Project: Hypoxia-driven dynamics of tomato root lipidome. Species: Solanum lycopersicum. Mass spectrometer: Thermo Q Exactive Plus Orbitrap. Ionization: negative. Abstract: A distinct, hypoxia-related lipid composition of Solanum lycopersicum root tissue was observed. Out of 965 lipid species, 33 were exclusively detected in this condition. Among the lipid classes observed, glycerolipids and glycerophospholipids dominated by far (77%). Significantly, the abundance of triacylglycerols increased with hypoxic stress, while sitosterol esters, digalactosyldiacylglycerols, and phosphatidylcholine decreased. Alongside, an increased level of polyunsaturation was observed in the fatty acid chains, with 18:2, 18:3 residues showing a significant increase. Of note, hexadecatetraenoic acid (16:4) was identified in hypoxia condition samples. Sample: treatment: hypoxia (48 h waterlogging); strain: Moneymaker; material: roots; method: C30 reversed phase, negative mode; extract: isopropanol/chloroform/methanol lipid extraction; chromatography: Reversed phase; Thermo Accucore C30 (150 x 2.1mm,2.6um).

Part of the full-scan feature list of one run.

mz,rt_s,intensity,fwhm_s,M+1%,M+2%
483.2730,168,2.8e5,24,23,-
433.2362,168,1.7e5,56,-,-
115.9236,168,1.4e5,61,-,-
148.9379,168,1.3e5,94,-,-
115.9153,168,1.3e5,34,-,-
144.9281,168,1.1e5,64,-,-
319.2313,168,5.8e4,29,-,-
337.2058,170,3.0e5,16,16,-
443.3492,170,1.6e5,26,-,-
115.8794,170,9.9e4,10,-,-
144.8664,170,6.7e4,14,-,-
112.9459,170,5.4e4,14,-,-
113.9876,171,3.2e5,95,-,-
344.0934,174,2.2e5,22,25,-
299.0957,174,1.5e5,21,-,-
480.2734,174,7.9e4,19,-,-
666.0604,174,6.6e4,18,45,-
116.9237,176,1.0e5,24,-,-
328.0986,176,7.6e4,21,-,-
585.3049,178,1.7e5,24,24,-
139.0025,179,8.5e4,299,-,-
165.8936,182,1.1e5,8,-,-
112.9880,182,9.4e4,96,-,-
215.1285,182,5.5e4,14,-,-
699.3814,184,1.7e5,14,33,-
241.9135,184,1.5e5,26,-,-
225.8971,184,8.0e4,10,-,-
171.9308,184,6.1e4,30,-,-
204.8820,184,5.8e4,102,-,-
115.9612,186,8.9e4,11,-,-
480.3087,186,7.1e4,18,29,-
299.2593,186,6.9e4,33,-,-
566.3465,187,2.5e5,32,29,-
115.9236,187,1.6e5,98,-,-
513.3325,187,8.5e4,13,-,-
116.9314,187,8.1e4,38,-,-
132.9273,187,5.7e4,27,-,-
193.9308,189,9.5e4,59,-,-
116.9234,189,9.4e4,30,-,-
381.2319,192,1.8e5,13,18,-
144.9802,192,7.6e4,27,-,-
144.9176,194,8.9e4,11,-,-
257.2123,195,1.5e5,36,-,-
144.9168,197,1.1e5,32,-,-
112.9803,197,8.6e4,64,-,-
115.9150,198,1.4e5,24,-,-
117.9177,201,5.6e5,6,-,-
572.3843,201,2.3e5,29,-,-
497.2888,201,1.8e5,17,-,-
444.1248,201,1.5e5,19,-,-
112.9809,201,7.5e4,44,-,-
432.2967,201,7.0e4,27,-,-
158.9676,203,6.2e4,70,-,-
473.2826,205,1.1e5,25,-,-
112.9886,205,7.7e4,35,-,-
478.2939,208,1.7e5,10,24,-
425.2581,208,9.6e4,16,-,-
112.9978,208,6.9e4,27,-,-
358.1094,208,5.7e4,21,-,-
100.9245,209,5.2e5,27,-,-
484.3317,209,4.4e5,16,-,-
131.9144,209,4.0e5,51,-,-
219.1632,209,1.7e5,16,-,-
219.2827,209,1.2e5,19,-,-
144.9283,209,1.0e5,52,-,-
634.2673,209,5.4e4,14,-,-
287.9037,211,1.2e5,104,-,-
210.9159,211,1.1e5,47,-,-
115.9154,213,1.4e5,38,-,-
116.9236,213,7.6e4,21,-,-
214.9088,213,5.5e4,39,-,-
821.4185,213,5.2e4,30,60,-
524.2994,216,2.9e5,13,29,-
219.1840,216,1.1e5,16,-,-
713.3965,217,1.2e5,14,-,-
537.3282,217,9.9e4,11,-,-
718.4306,217,6.2e4,27,65,-
101.9286,217,5.3e4,49,-,-
219.1661,219,2.0e5,10,-,-
409.2359,219,1.8e5,74,22,-
219.2790,219,1.2e5,13,19,-
580.3621,219,1.1e5,16,-,-
219.0669,219,1.1e5,16,-,-
371.8859,219,9.0e4,35,-,-
143.9357,219,7.1e4,135,-,-
219.1924,219,5.8e4,14,-,-
115.8789,220,1.1e5,41,-,-
201.8489,220,7.9e4,42,-,-
181.8886,220,7.1e4,6,-,-
305.8969,220,6.4e4,54,-,-
112.9978,222,5.6e4,30,-,-
116.9235,224,1.1e5,18,-,-
293.8699,227,2.2e5,22,24,31
179.8914,227,1.9e5,17,-,-
135.8936,227,1.7e5,25,-,-
197.8072,227,1.5e5,6,-,-
195.8102,227,1.2e5,10,-,-
205.8391,227,1.0e5,8,-,-
319.8173,227,8.9e4,8,-,-
277.8748,227,8.2e4,24,-,-
207.8363,227,7.9e4,5,-,-
321.8144,227,7.3e4,11,-,-
137.8906,227,6.4e4,19,-,-
170.8323,227,5.8e4,16,-,-
115.9151,228,1.2e5,14,-,-
132.8990,228,8.5e4,17,-,-
144.9788,228,7.8e4,52,-,-
244.8486,230,1.6e5,33,-,-
130.9277,232,3.9e5,73,-,-
301.9041,232,1.3e5,46,-,-
415.8814,233,6.3e4,44,-,-
557.3587,235,1.7e5,12,-,-
144.9176,236,9.9e4,22,-,-
215.8455,238,9.4e4,66,-,-
299.7765,238,7.3e4,39,-,-
112.9802,239,6.6e4,19,-,-
100.9245,241,5.0e5,14,-,-
147.9201,241,3.2e5,465,-,-
144.9165,241,1.1e5,89,-,-
144.8656,241,6.5e4,42,-,-
144.9805,241,6.3e4,12,-,-
115.9151,242,1.6e5,30,-,-
116.9311,242,7.6e4,104,-,-
159.0413,242,6.3e4,12,-,-
112.9459,242,6.2e4,22,-,-
158.9103,242,6.0e4,19,-,-
158.9672,244,1.3e5,14,-,-
158.9801,244,9.8e4,28,-,-
339.2330,245,3.2e5,11,23,-
116.9237,245,1.1e5,36,-,-
379.1521,245,8.5e4,22,-,-
489.2600,245,7.6e4,8,-,-
490.1277,245,6.2e4,25,-,-
226.9781,247,1.7e5,28,-,-
150.9334,249,6.3e4,103,-,-
423.2520,249,5.7e4,55,-,-
438.1352,249,5.6e4,17,-,-
113.0233,250,1.5e5,11,-,-
835.4338,250,8.1e4,22,64,-
112.9805,253,1.0e5,34,-,-
112.9445,253,9.1e4,36,-,-
324.2264,255,5.5e4,16,-,-
406.1455,257,1.4e5,24,35,-
158.9690,257,1.3e5,16,-,-
538.3152,257,7.4e4,12,-,-
412.1116,257,5.5e4,20,-,-
536.1176,258,3.3e5,24,40,14
158.9677,258,1.7e5,24,-,-
115.9153,258,1.5e5,60,-,-
420.1458,258,1.5e5,24,-,-
375.1483,258,1.3e5,9,22,-
112.9801,258,1.1e5,20,-,-
159.0396,258,1.1e5,13,-,-
144.9586,258,9.4e4,32,-,-
393.1380,258,9.0e4,25,23,-
112.9897,258,5.4e4,25,-,-
323.2229,260,2.5e5,24,-,-
317.2335,260,1.5e5,13,28,-
114.9886,260,1.1e5,36,-,-
383.2595,260,8.4e4,24,-,-
654.3601,260,7.4e4,20,-,-
483.1961,260,5.3e4,11,-,-
112.9883,261,1.3e5,40,-,-
248.9603,261,8.9e4,24,-,-
370.1454,261,8.0e4,12,-,-
188.1002,261,6.1e4,24,-,-
115.9599,264,1.1e5,13,-,-
373.1269,264,5.7e4,20,-,-
287.9037,267,8.4e4,47,-,-
299.7765,269,7.6e4,53,-,-
173.9253,271,3.9e5,53,-,-
131.9144,271,3.2e5,32,-,-
116.9237,271,1.1e5,31,-,-
365.2367,271,8.8e4,13,-,-
144.9794,271,7.5e4,23,-,-
152.9948,274,5.7e4,21,-,-
327.1271,276,1.7e5,23,-,-
471.3805,276,1.1e5,12,28,-
372.1247,277,2.4e5,21,-,-
737.3970,277,1.8e5,16,44,14
144.9277,277,1.0e5,35,-,-
297.2436,282,2.5e5,31,19,-
241.9134,282,6.4e4,24,-,-
112.9977,282,5.7e4,23,-,-
201.8488,284,8.1e4,48,-,-
163.8964,288,6.0e4,49,-,-
193.9307,289,8.6e4,45,-,-
179.8915,289,7.1e4,34,-,-
163.9209,292,7.9e4,49,-,-
158.9674,292,6.0e4,6,-,-
112.9800,293,7.0e4,21,-,-
305.8966,293,6.6e4,48,-,-
568.3622,295,3.7e5,12,27,-
115.8794,295,1.4e5,11,-,-
144.9168,295,1.2e5,41,-,-
213.9181,295,1.2e5,44,-,-
144.9799,295,7.7e4,29,-,-
228.9055,295,6.3e4,39,-,-
213.9102,296,2.1e5,54,-,-
419.8755,296,6.1e4,49,-,-
